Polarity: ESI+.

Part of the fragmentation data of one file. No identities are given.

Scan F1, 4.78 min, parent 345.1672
m/z | intensidade
345.1660 | 100
327.9175 | 6
221.1686 | 8
124.1386 | 5

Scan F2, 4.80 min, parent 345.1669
m/z | intensidade
345.1665 | 100
320.1860 | 73
309.0718 | 74
285.0178 | 81
221.1640 | 93
132.8323 | 70
129.9169 | 77

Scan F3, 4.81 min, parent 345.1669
m/z | intensidade
263.7744 | 80
221.1755 | 100
208.1785 | 86
142.8898 | 78
138.1330 | 77

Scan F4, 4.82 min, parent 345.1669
m/z | intensidade
345.1666 | 100
139.5626 | 3
110.8034 | 3
85.7975 | 3
68.3614 | 3
58.7861 | 2
55.0309 | 3

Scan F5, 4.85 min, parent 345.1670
m/z | intensidade
251.1311 | 60
247.8027 | 64
232.0769 | 57
221.1705 | 100
125.1161 | 59
104.8642 | 63

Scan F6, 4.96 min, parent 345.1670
m/z | intensidade
321.2037 | 100
296.2684 | 80
249.4902 | 81
173.7581 | 96
165.4026 | 89
112.2645 | 90
102.6571 | 88
88.5321 | 77

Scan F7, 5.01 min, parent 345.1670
m/z | intensidade
345.1669 | 100
327.1565 | 1
216.0354 | 3

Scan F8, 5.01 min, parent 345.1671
m/z | intensidade
345.1670 | 100
216.0344 | 63
181.0455 | 10
154.1851 | 10
138.1140 | 10

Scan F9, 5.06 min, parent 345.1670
m/z | intensidade
345.1669 | 100
303.2339 | 26
99.9923 | 23
96.0108 | 24
69.9268 | 23
66.9109 | 26

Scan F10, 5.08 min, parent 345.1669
m/z | intensidade
345.1669 | 100
304.2451 | 3
216.0328 | 15
115.1297 | 3
107.0490 | 5

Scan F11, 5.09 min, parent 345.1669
m/z | intensidade
345.1633 | 100
255.1071 | 35
221.1617 | 38
116.1577 | 33
107.0493 | 52
94.0378 | 30
89.1184 | 38

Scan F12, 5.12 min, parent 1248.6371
m/z | intensidade
216.0318 | 8
205.0708 | 10
199.1478 | 6
191.1790 | 10
187.1477 | 7
187.0596 | 25
185.1321 | 8
175.1477 | 6
173.1323 | 11
169.0490 | 9
161.1320 | 6
159.1164 | 9
153.0544 | 6
149.1324 | 10
145.1007 | 7
145.0498 | 11
139.0386 | 8
135.1171 | 9
133.1006 | 6
131.0853 | 7
129.0544 | 23
127.0389 | 100
123.1163 | 6
121.1011 | 9
119.0854 | 11
115.0388 | 10
111.0440 | 41
109.1010 | 9
109.0284 | 87
107.0857 | 9
105.0698 | 15
103.0389 | 16
99.0441 | 20
97.0284 | 42
95.0857 | 11
95.0487 | 7

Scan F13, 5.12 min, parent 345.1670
m/z | intensidade
345.1672 | 100
265.2737 | 4
221.1660 | 5
154.8461 | 5
139.9004 | 5
110.0396 | 4

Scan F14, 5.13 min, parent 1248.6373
m/z | intensidade
874.1028 | 9
304.2640 | 7
252.3110 | 6
245.8112 | 6
216.0244 | 36
199.1497 | 11
185.1330 | 11
175.1483 | 7
173.1330 | 8
159.1167 | 9
157.1013 | 11
155.0855 | 7
145.1015 | 16
143.0854 | 27
139.0393 | 7
135.1167 | 8
133.1014 | 10
131.0860 | 37
129.0693 | 6
129.0551 | 8
127.0389 | 59
123.1162 | 7
121.1012 | 16
119.0858 | 43
111.0442 | 55
109.1009 | 14
109.0286 | 100
107.0857 | 33
105.0699 | 61
99.0442 | 34
97.0282 | 88
95.0854 | 47
95.0492 | 16
93.0701 | 34
91.0546 | 14

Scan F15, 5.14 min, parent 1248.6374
m/z | intensidade
304.2586 | 4
237.0751 | 4
216.0320 | 19
205.0705 | 5
199.1487 | 6
191.1792 | 6
187.1488 | 11
187.0596 | 26
185.1326 | 14
173.1324 | 14
171.1158 | 4
169.0495 | 13
159.1164 | 5
153.0539 | 4
145.0493 | 15
139.0390 | 5
135.1165 | 4
131.0853 | 7
129.0541 | 27
127.0389 | 95
125.0230 | 5
121.1013 | 13
119.0858 | 6
115.0386 | 6
111.0438 | 42
109.1014 | 6
109.0284 | 100
107.0852 | 6
105.0698 | 7
103.0389 | 15
99.0439 | 22
97.0285 | 52
95.0856 | 8
95.0491 | 8

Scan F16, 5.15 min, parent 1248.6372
m/z | intensidade
423.3256 | 4
377.3178 | 6
315.1067 | 6
255.0858 | 5
237.0756 | 7
216.0338 | 20
205.0706 | 64
191.1787 | 14
189.1637 | 8
187.1477 | 5
187.0599 | 63
177.0551 | 4
171.0648 | 7
169.0495 | 27
153.0546 | 4
149.1324 | 4
147.0650 | 8
145.0496 | 24
135.1163 | 4
129.0544 | 50
127.0390 | 100
115.0390 | 15
111.0441 | 48
109.0285 | 83
105.0697 | 6
103.0388 | 17
99.0438 | 18
97.0285 | 38

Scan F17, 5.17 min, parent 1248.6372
m/z | intensidade
504.6509 | 6
441.8236 | 7
307.9888 | 5
237.0747 | 10
216.0396 | 31
205.0707 | 46
191.1789 | 12
187.0605 | 49
173.1325 | 7
169.0493 | 25
147.0648 | 11
145.0495 | 22
139.0382 | 7
129.0543 | 44
127.0391 | 100
120.0345 | 5
115.0386 | 8
111.0440 | 40
109.0281 | 68
103.0386 | 5
99.0444 | 9
97.0282 | 28

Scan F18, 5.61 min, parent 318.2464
m/z | intensidade
299.0031 | 5
150.0944 | 6
142.0421 | 5
105.0737 | 100
95.0856 | 6
87.0554 | 7
63.0632 | 7

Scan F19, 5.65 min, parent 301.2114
m/z | intensidade
301.2158 | 82
273.2215 | 91
216.9658 | 22
189.1272 | 49
186.1850 | 14
173.8454 | 8
133.0606 | 100
116.0346 | 9
109.1012 | 10
95.0856 | 80
88.0393 | 64
87.0553 | 90
85.1010 | 11
81.0699 | 16
71.0856 | 9
69.0699 | 14
57.0700 | 13
56.0815 | 7

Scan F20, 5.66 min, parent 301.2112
m/z | intensidade
284.1856 | 8
273.2212 | 38
259.2065 | 5
189.1272 | 14
186.1858 | 8
169.1585 | 4
151.1480 | 9
133.0607 | 100
95.0855 | 47
88.0393 | 48
87.0555 | 43
81.0700 | 8
69.0701 | 9
57.0702 | 4

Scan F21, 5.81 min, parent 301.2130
m/z | intensidade
301.2143 | 100
284.1847 | 14
283.2058 | 15
273.2202 | 5
259.2049 | 7
231.2116 | 4
221.1575 | 5
186.1859 | 5
161.1335 | 4
159.1171 | 4
151.1481 | 5
135.0802 | 6
133.0608 | 43
121.1016 | 5
109.1015 | 8
95.0854 | 29
88.0394 | 20
87.0554 | 16
83.1101 | 4
81.0701 | 5
74.0616 | 4
57.0702 | 3

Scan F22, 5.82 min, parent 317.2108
m/z | intensidade
273.2226 | 15
259.2050 | 29
217.2551 | 56
217.2296 | 21
203.1431 | 17
197.9847 | 14
189.1279 | 26
163.1492 | 15
151.0789 | 55
135.1162 | 14
135.0804 | 55
133.1006 | 15
121.1011 | 58
109.1011 | 18
107.0852 | 28
105.0742 | 100
95.0855 | 76
89.0604 | 11
83.0857 | 13
81.0700 | 23
74.0234 | 12
67.0545 | 22

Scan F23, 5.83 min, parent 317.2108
m/z | intensidade
301.2162 | 49
273.2211 | 48
259.2062 | 85
217.2580 | 22
217.2355 | 21
205.1590 | 45
203.1419 | 14
189.1270 | 16
177.1631 | 14
151.0793 | 100
135.0804 | 27
133.0380 | 11
123.0803 | 14
105.0737 | 94
95.0855 | 46
79.0868 | 13
